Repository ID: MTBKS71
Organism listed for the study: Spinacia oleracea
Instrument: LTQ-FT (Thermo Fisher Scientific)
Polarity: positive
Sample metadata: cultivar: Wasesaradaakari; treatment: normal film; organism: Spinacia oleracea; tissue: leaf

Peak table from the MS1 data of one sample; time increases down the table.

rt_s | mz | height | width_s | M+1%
1373 | 789.740 | 9.7e3 | 9 | -
1373 | 1105.510 | 9.2e3 | 6 | -
1375 | 495.104 | 2.4e4 | 9 | -
1376 | 614.272 | 2.6e4 | 22 | -
1376 | 691.051 | 2.5e4 | 9 | -
1376 | 641.173 | 2.1e4 | 7 | -
1376 | 429.176 | 2.0e4 | 7 | -
1376 | 789.770 | 2.0e4 | 9 | -
1376 | 460.705 | 1.6e4 | 15 | -
1376 | 502.588 | 1.6e4 | 18 | -
1376 | 921.390 | 1.5e4 | 26 | -
1376 | 541.281 | 1.3e4 | 32 | -
1376 | 1105.658 | 1.3e4 | 28 | -
1376 | 1103.390 | 1.3e4 | 9 | 64
1376 | 368.566 | 1.2e4 | 15 | -
1376 | 333.061 | 1.1e4 | 7 | -
1378 | 1297.313 | 2.1e4 | 8 | -
1378 | 935.248 | 1.9e4 | 8 | -
1378 | 394.892 | 1.8e4 | 13 | -
1378 | 425.271 | 1.7e4 | 28 | -
1378 | 308.001 | 1.1e4 | 22 | -
1380 | 552.853 | 2.3e4 | 8 | -
1380 | 490.229 | 2.3e4 | 10 | -
1380 | 614.279 | 2.3e4 | 8 | -
1380 | 267.741 | 1.9e4 | 10 | -
1380 | 502.594 | 1.8e4 | 8 | -
1380 | 394.897 | 1.7e4 | 22 | -
1380 | 425.274 | 1.5e4 | 11 | -
1380 | 460.713 | 1.4e4 | 11 | -
1380 | 401.610 | 1.1e4 | 12 | 39
1380 | 368.572 | 1.1e4 | 8 | -
1382 | 614.289 | 2.3e4 | 16 | -
1382 | 691.073 | 2.1e4 | 12 | -
1382 | 522.249 | 1.8e4 | 15 | -
1382 | 552.862 | 1.7e4 | 11 | -
1386 | 691.027 | 1.8e4 | 10 | -
1386 | 614.248 | 1.8e4 | 12 | -
1388 | 539.104 | 1.6e4 | 8 | -
1388 | 614.235 | 1.6e4 | 14 | -
1388 | 552.812 | 1.3e4 | 10 | -
1388 | 394.877 | 1.0e4 | 16 | -
1390 | 552.829 | 1.3e4 | 30 | -
1392 | 614.271 | 2.4e4 | 12 | -
1392 | 460.705 | 1.5e4 | 14 | -
1394 | 277.742 | 2.7e4 | 10 | 40
1394 | 649.235 | 2.7e4 | 16 | 26
1394 | 277.745 | 2.5e4 | 8 | 43
1394 | 691.053 | 2.2e4 | 10 | -
1394 | 416.615 | 2.2e4 | 10 | -
1394 | 277.738 | 1.5e4 | 8 | -
1394 | 1226.523 | 1.2e4 | 12 | 140
1394 | 1442.497 | 9.8e3 | 8 | -
1394 | 871.172 | 9.8e3 | 8 | -
1394 | 855.198 | 9.6e3 | 10 | -
1396 | 691.041 | 1.7e4 | 14 | -
1396 | 1092.500 | 1.7e4 | 8 | -
1398 | 614.262 | 2.0e4 | 30 | -
1398 | 552.836 | 1.5e4 | 16 | -
1400 | 839.337 | 2.8e4 | 8 | 51
1400 | 473.202 | 1.9e4 | 8 | -
1400 | 855.331 | 1.2e4 | 6 | -
1400 | 520.233 | 1.1e4 | 12 | -
1404 | 694.163 | 1.6e4 | 26 | 34
1404 | 309.998 | 1.4e4 | 49 | -
1404 | 812.419 | 1.2e4 | 18 | -
1406 | 1069.342 | 2.2e4 | 6 | -
1406 | 460.716 | 9.5e3 | 22 | -
1408 | 1298.605 | 2.9e4 | 8 | -
1408 | 581.115 | 2.7e4 | 8 | -
1408 | 827.408 | 2.3e4 | 8 | 48
1408 | 695.365 | 1.5e4 | 10 | 43
1408 | 1135.522 | 1.4e4 | 6 | -
1408 | 460.707 | 1.3e4 | 47 | -
1408 | 579.209 | 1.2e4 | 8 | -
1408 | 1119.526 | 1.1e4 | 8 | -
1408 | 973.466 | 1.0e4 | 10 | -
1408 | 294.596 | 9.8e3 | 8 | -
1410 | 1149.536 | 2.3e4 | 10 | 64
1410 | 691.050 | 2.1e4 | 8 | -
1410 | 552.843 | 1.7e4 | 12 | -
1410 | 394.892 | 1.3e4 | 14 | -
1410 | 1105.658 | 1.3e4 | 35 | -
1410 | 502.584 | 1.3e4 | 47 | -
1410 | 425.269 | 1.2e4 | 28 | -
1410 | 308.001 | 1.2e4 | 32 | -
1410 | 519.333 | 1.1e4 | 10 | -
1410 | 882.451 | 1.1e4 | 10 | -
1410 | 1078.212 | 1.0e4 | 8 | -
1410 | 368.567 | 8.8e3 | 20 | -
1412 | 949.263 | 2.9e4 | 8 | 44
1412 | 350.117 | 2.6e4 | 52 | -
1412 | 769.402 | 1.6e4 | 6 | -
1412 | 809.076 | 1.2e4 | 10 | -
1412 | 382.030 | 1.0e4 | 41 | -
1414 | 933.311 | 2.2e4 | 6 | -
1414 | 1075.433 | 1.5e4 | 10 | -
1414 | 950.338 | 1.5e4 | 8 | -
1414 | 1043.495 | 1.5e4 | 10 | 102
1414 | 502.600 | 1.1e4 | 31 | -
1414 | 266.233 | 9.2e3 | 42 | -
1416 | 591.208 | 3.1e4 | 6 | 29
1416 | 484.186 | 1.4e4 | 10 | -
1416 | 826.306 | 1.1e4 | 10 | -
1416 | 935.248 | 1.1e4 | 8 | -
1418 | 639.241 | 3.0e4 | 10 | 29
1418 | 350.117 | 2.2e4 | 10 | -
1418 | 789.773 | 1.7e4 | 22 | -
1418 | 552.859 | 1.6e4 | 22 | -
1418 | 921.398 | 1.1e4 | 22 | -
1420 | 626.245 | 2.6e4 | 10 | 35
1420 | 691.057 | 2.0e4 | 16 | -
1420 | 614.275 | 1.8e4 | 18 | -
1420 | 552.848 | 1.7e4 | 16 | -
1420 | 459.311 | 1.6e4 | 10 | -
1420 | 469.354 | 1.3e4 | 35 | -
1422 | 541.282 | 1.4e4 | 19 | -
1422 | 1120.733 | 1.2e4 | 89 | -
1424 | 839.372 | 1.6e4 | 15 | 46
1424 | 308.001 | 1.1e4 | 11 | -
1426 | 691.071 | 2.0e4 | 24 | -
1426 | 614.287 | 1.9e4 | 29 | -
1426 | 394.903 | 1.3e4 | 8 | -
1426 | 425.282 | 1.2e4 | 26 | -
1428 | 1177.494 | 2.5e4 | 8 | -
1428 | 463.306 | 9.0e3 | 8 | -
1430 | 509.130 | 2.8e4 | 8 | -
1430 | 839.336 | 1.2e4 | 17 | -
1432 | 1039.468 | 1.4e4 | 9 | 51
1432 | 309.998 | 1.3e4 | 13 | -
1432 | 394.881 | 1.1e4 | 9 | -
1432 | 460.694 | 9.0e3 | 13 | -
1433 | 1123.682 | 2.4e4 | 61 | 62
1433 | 691.032 | 1.7e4 | 10 | -
1433 | 614.254 | 1.7e4 | 14 | -
1433 | 552.830 | 1.4e4 | 13 | -
1433 | 691.016 | 1.3e4 | 10 | -
1433 | 1025.510 | 1.1e4 | 8 | 84
1433 | 614.241 | 1.0e4 | 11 | -
1433 | 552.820 | 9.9e3 | 15 | -
1433 | 502.574 | 9.8e3 | 21 | -
1433 | 878.404 | 9.7e3 | 8 | -
1433 | 266.233 | 9.4e3 | 27 | -
1433 | 1141.271 | 9.3e3 | 8 | -
1435 | 350.117 | 2.8e4 | 29 | -
1435 | 903.388 | 2.2e4 | 8 | -
1435 | 788.277 | 1.8e4 | 13 | -
1435 | 789.747 | 1.5e4 | 10 | -
1435 | 1139.657 | 1.5e4 | 53 | 83
1435 | 633.240 | 1.1e4 | 10 | -
1435 | 425.257 | 9.4e3 | 29 | -
1437 | 521.093 | 1.6e4 | 8 | -
1437 | 1155.284 | 1.6e4 | 10 | 61
1437 | 1105.652 | 1.4e4 | 13 | -
1437 | 855.332 | 1.2e4 | 12 | 41
1439 | 377.042 | 3.3e4 | 596 | 10
1439 | 691.046 | 2.3e4 | 21 | -
1439 | 614.267 | 2.1e4 | 39 | -
1439 | 789.762 | 1.8e4 | 27 | -
1439 | 973.466 | 1.7e4 | 10 | -
1439 | 921.382 | 1.4e4 | 29 | -
1439 | 460.700 | 1.2e4 | 41 | -
1439 | 425.263 | 1.1e4 | 57 | -
1441 | 1268.594 | 3.0e4 | 12 | 54
1441 | 519.333 | 1.6e4 | 8 | -
1441 | 1382.046 | 1.4e4 | 17 | -
1441 | 291.098 | 1.3e4 | 10 | -
1441 | 610.213 | 1.2e4 | 39 | -
1441 | 394.892 | 1.1e4 | 37 | -
1441 | 821.326 | 1.0e4 | 12 | -
1443 | 1177.496 | 3.2e4 | 8 | 58
1443 | 236.184 | 2.6e4 | 33 | -
1443 | 789.799 | 1.7e4 | 16 | -
1443 | 841.424 | 1.4e4 | 10 | -
1443 | 425.271 | 1.3e4 | 12 | -
1445 | 614.278 | 2.3e4 | 22 | -
1445 | 889.341 | 1.8e4 | 10 | 43
1445 | 950.447 | 1.7e4 | 14 | 77
1445 | 833.217 | 1.1e4 | 12 | -
1445 | 378.030 | 9.2e3 | 25 | -
1445 | 368.574 | 9.0e3 | 12 | -
1447 | 691.059 | 2.4e4 | 12 | -
1447 | 408.617 | 2.1e4 | 8 | -
1447 | 789.781 | 1.9e4 | 28 | -
1447 | 502.591 | 1.5e4 | 22 | -
1449 | 552.859 | 1.5e4 | 12 | -
1449 | 460.717 | 9.6e3 | 14 | -
1451 | 469.355 | 1.3e4 | 22 | -
1453 | 855.404 | 1.5e4 | 12 | -
1453 | 425.274 | 1.5e4 | 48 | -
1453 | 541.283 | 1.4e4 | 24 | -
1453 | 309.998 | 1.4e4 | 12 | -
1453 | 551.353 | 1.3e4 | 18 | 62
1455 | 236.184 | 2.4e4 | 36 | -
1455 | 308.001 | 1.1e4 | 18 | -
1457 | 873.415 | 2.9e4 | 8 | 47
1457 | 540.948 | 2.9e4 | 89 | -
1457 | 847.264 | 2.8e4 | 6 | -
1457 | 614.243 | 2.1e4 | 8 | -
1457 | 1455.513 | 1.4e4 | 6 | 68
1457 | 460.688 | 1.2e4 | 12 | -
1457 | 885.190 | 1.0e4 | 6 | -
1457 | 626.246 | 9.9e3 | 8 | -
1457 | 869.213 | 9.1e3 | 10 | -
1459 | 282.414 | 2.4e4 | 10 | 86
1459 | 874.243 | 1.6e4 | 8 | -
1459 | 282.410 | 1.6e4 | 10 | -
1459 | 848.172 | 1.3e4 | 8 | -
1459 | 1233.530 | 8.9e3 | 12 | -
1461 | 691.043 | 2.2e4 | 20 | -
1461 | 1105.659 | 1.5e4 | 22 | -
1461 | 493.317 | 1.2e4 | 8 | -
1463 | 350.117 | 2.9e4 | 20 | -
1463 | 495.333 | 2.8e4 | 10 | -
1463 | 789.798 | 1.9e4 | 10 | -
1463 | 477.322 | 1.6e4 | 8 | -
1463 | 1105.702 | 1.3e4 | 8 | -
1467 | 614.272 | 2.0e4 | 18 | -
1467 | 789.772 | 1.6e4 | 16 | -
1467 | 502.586 | 1.4e4 | 18 | -
1467 | 425.267 | 1.2e4 | 18 | -
1469 | 691.054 | 2.2e4 | 14 | -
1469 | 552.847 | 1.8e4 | 12 | -
1469 | 788.278 | 1.5e4 | 8 | 45
1469 | 394.894 | 1.5e4 | 26 | -
1471 | 653.301 | 1.5e4 | 8 | 133
1471 | 460.713 | 1.3e4 | 20 | -
1471 | 308.001 | 1.1e4 | 18 | -
1471 | 309.998 | 9.8e3 | 16 | -
1471 | 381.036 | 9.5e3 | 24 | -
1473 | 691.063 | 2.2e4 | 20 | -
1473 | 1148.984 | 1.6e4 | 12 | 62
1473 | 394.899 | 1.4e4 | 22 | -
1473 | 502.594 | 1.4e4 | 12 | -
1473 | 266.233 | 9.5e3 | 21 | -
1473 | 765.990 | 9.1e3 | 10 | 109
1475 | 366.176 | 1.5e4 | 8 | -
1475 | 368.570 | 1.1e4 | 52 | -
1475 | 704.241 | 1.1e4 | 8 | -
1477 | 614.287 | 2.2e4 | 12 | -
1477 | 381.036 | 1.3e4 | 41 | -
1479 | 339.071 | 3.0e4 | 12 | -
1479 | 502.604 | 1.4e4 | 24 | -
1481 | 552.864 | 2.0e4 | 14 | -
1481 | 236.184 | 1.8e4 | 9 | -
1481 | 1053.160 | 9.5e3 | 17 | 83
1483 | 356.098 | 1.2e4 | 17 | -
1483 | 699.118 | 8.6e3 | 15 | -
1483 | 1317.515 | 8.6e3 | 23 | 122
1485 | 655.152 | 2.4e4 | 9 | -
1485 | 631.147 | 2.3e4 | 9 | -
1485 | 614.279 | 2.2e4 | 9 | -
1485 | 715.092 | 1.5e4 | 17 | -
1485 | 736.173 | 1.1e4 | 13 | -
1485 | 1069.119 | 9.8e3 | 21 | -
1487 | 688.182 | 2.4e4 | 23 | 32
1487 | 249.206 | 1.3e4 | 30 | -
1487 | 309.998 | 1.1e4 | 26 | -
1490 | 379.039 | 3.3e4 | 265 | -
1490 | 817.220 | 1.7e4 | 8 | -
1490 | 1148.482 | 1.5e4 | 27 | 83
1490 | 731.055 | 1.2e4 | 25 | 31
1490 | 1285.412 | 1.2e4 | 25 | 83
1490 | 719.105 | 9.5e3 | 27 | -
1492 | 236.184 | 2.4e4 | 18 | -
1492 | 607.203 | 2.1e4 | 8 | -
1492 | 394.920 | 1.1e4 | 8 | -
1492 | 425.299 | 9.2e3 | 11 | -
1492 | 378.030 | 8.9e3 | 8 | -
1494 | 597.240 | 3.0e4 | 8 | -
1494 | 451.164 | 9.0e3 | 8 | -
1494 | 980.952 | 8.7e3 | 14 | -
1496 | 540.948 | 3.0e4 | 16 | -
1498 | 755.335 | 1.5e4 | 7 | -
1498 | 266.233 | 8.8e3 | 15 | -
1499 | 509.130 | 2.6e4 | 9 | -
1499 | 350.117 | 2.3e4 | 28 | -
1499 | 1123.682 | 1.9e4 | 17 | 59
1499 | 1139.656 | 1.1e4 | 13 | 60
1499 | 913.482 | 1.0e4 | 7 | -
1499 | 781.439 | 1.0e4 | 7 | -
1499 | 394.912 | 9.3e3 | 22 | -
1501 | 811.920 | 3.0e4 | 18 | -
1501 | 469.354 | 1.0e4 | 10 | -
1503 | 812.414 | 1.2e4 | 7 | -
1503 | 551.353 | 1.1e4 | 26 | -
1504 | 174.707 | 1.4e4 | 5 | -
1504 | 368.588 | 1.4e4 | 18 | -
1504 | 309.998 | 1.2e4 | 18 | -
1504 | 345.550 | 9.1e3 | 21 | -
1506 | 262.055 | 2.8e4 | 6 | -
1506 | 425.279 | 2.8e4 | 13 | -
1506 | 1071.465 | 2.4e4 | 8 | 109
1506 | 1062.239 | 2.0e4 | 15 | -
1506 | 308.001 | 1.4e4 | 24 | -
1506 | 552.846 | 1.3e4 | 13 | -
1506 | 249.206 | 8.8e3 | 32 | -
1508 | 921.418 | 3.0e4 | 20 | -
1508 | 347.076 | 2.9e4 | 11 | -
1508 | 327.691 | 1.4e4 | 8 | -
1508 | 691.097 | 1.3e4 | 16 | -
1508 | 789.752 | 1.1e4 | 10 | -
1508 | 523.141 | 1.1e4 | 10 | 55
1508 | 215.849 | 1.1e4 | 8 | -
1509 | 502.614 | 2.9e4 | 10 | -
1509 | 394.914 | 2.7e4 | 15 | -
1509 | 425.290 | 2.7e4 | 15 | -
1509 | 261.560 | 2.3e4 | 11 | -
1509 | 460.730 | 2.1e4 | 15 | -
1509 | 348.415 | 1.9e4 | 11 | 58
1509 | 262.059 | 1.7e4 | 11 | -
1509 | 130.779 | 1.6e4 | 10 | -
1509 | 460.740 | 1.3e4 | 10 | -
1509 | 345.542 | 1.2e4 | 25 | -
1509 | 1045.265 | 1.1e4 | 13 | -
1509 | 394.922 | 1.1e4 | 15 | -
1509 | 368.583 | 9.9e3 | 23 | -
1509 | 269.797 | 9.2e3 | 23 | -
1511 | 1382.102 | 3.3e4 | 18 | -
1511 | 502.601 | 3.0e4 | 15 | -
1511 | 394.904 | 2.8e4 | 25 | -
1511 | 460.719 | 2.7e4 | 15 | -
1511 | 174.371 | 2.6e4 | 13 | -
1511 | 174.369 | 2.2e4 | 11 | -
1511 | 523.127 | 2.1e4 | 11 | -
1511 | 368.578 | 1.6e4 | 28 | -
1511 | 522.619 | 1.2e4 | 8 | -
1511 | 425.266 | 1.2e4 | 10 | -
1511 | 789.844 | 1.1e4 | 15 | -
1511 | 215.836 | 1.0e4 | 16 | -
1511 | 359.742 | 1.0e4 | 20 | -
1511 | 359.728 | 9.4e3 | 20 | -
1511 | 269.802 | 9.0e3 | 16 | -
1511 | 325.215 | 8.9e3 | 15 | -
1511 | 523.144 | 8.6e3 | 11 | -
1512 | 789.777 | 3.2e4 | 20 | -
1512 | 614.276 | 3.2e4 | 11 | -
1512 | 394.898 | 2.5e4 | 13 | -
1512 | 394.893 | 2.2e4 | 25 | -
1512 | 425.271 | 1.9e4 | 18 | -
1512 | 460.709 | 1.7e4 | 25 | -
1512 | 368.568 | 1.6e4 | 21 | -
1512 | 523.137 | 1.4e4 | 11 | 41
1512 | 368.573 | 1.4e4 | 20 | -
1512 | 345.534 | 1.1e4 | 23 | -
1512 | 539.585 | 9.2e3 | 18 | -
1512 | 539.606 | 8.8e3 | 13 | -
1514 | 425.283 | 2.1e4 | 28 | -
1514 | 1063.243 | 8.8e3 | 15 | -
1516 | 236.184 | 2.5e4 | 26 | -
1517 | 588.260 | 2.8e4 | 7 | -
1517 | 552.848 | 2.5e4 | 13 | -
1517 | 502.591 | 1.9e4 | 21 | -
1517 | 567.136 | 1.5e4 | 5 | -
1517 | 994.953 | 9.3e3 | 7 | -
1519 | 309.998 | 1.3e4 | 27 | -
1521 | 249.206 | 9.0e3 | 21 | -
1522 | 872.220 | 1.2e4 | 13 | -
1522 | 308.001 | 9.3e3 | 8 | -
1524 | 666.262 | 1.7e4 | 8 | -
1526 | 266.233 | 8.8e3 | 26 | -
1527 | 394.877 | 1.1e4 | 10 | -
1532 | 691.025 | 1.6e4 | 17 | -
1532 | 469.354 | 1.6e4 | 37 | -
1532 | 551.353 | 1.4e4 | 42 | -
1532 | 308.001 | 1.4e4 | 14 | -
1532 | 502.568 | 1.0e4 | 16 | -
1532 | 425.251 | 9.2e3 | 12 | -
1536 | 755.334 | 3.3e4 | 9 | 37
1536 | 451.164 | 2.4e4 | 10 | -
1536 | 236.184 | 2.2e4 | 17 | -
1536 | 810.890 | 2.0e4 | 40 | -
1536 | 552.839 | 1.5e4 | 19 | -
1536 | 789.763 | 1.3e4 | 17 | -
1536 | 502.584 | 1.2e4 | 19 | -
1536 | 921.385 | 1.1e4 | 19 | -
1538 | 691.041 | 2.1e4 | 17 | -
1538 | 614.260 | 1.9e4 | 17 | -
1538 | 695.294 | 1.5e4 | 11 | 29
1539 | 394.885 | 1.3e4 | 14 | -
1539 | 1382.040 | 1.2e4 | 10 | -
1539 | 460.697 | 1.1e4 | 16 | -
1539 | 1105.647 | 1.1e4 | 19 | -
1543 | 350.117 | 2.8e4 | 49 | -
1543 | 1123.682 | 2.4e4 | 44 | 68
1543 | 1139.657 | 2.0e4 | 30 | -
1543 | 1120.733 | 1.2e4 | 42 | 37
1545 | 614.278 | 2.0e4 | 14 | -
1545 | 460.711 | 1.2e4 | 7 | -
1546 | 308.001 | 1.3e4 | 15 | -
1546 | 502.598 | 9.4e3 | 10 | -
1548 | 394.878 | 1.2e4 | 15 | -
1548 | 679.370 | 1.1e4 | 6 | -
1550 | 309.998 | 1.4e4 | 27 | -
1550 | 460.692 | 1.0e4 | 7 | -
1551 | 236.184 | 2.5e4 | 9 | -
1551 | 253.557 | 2.2e4 | 8 | -
1551 | 1115.391 | 1.8e4 | 8 | 56
1554 | 1043.234 | 2.5e4 | 8 | -
1554 | 691.024 | 2.1e4 | 18 | -
1554 | 614.244 | 2.0e4 | 15 | -
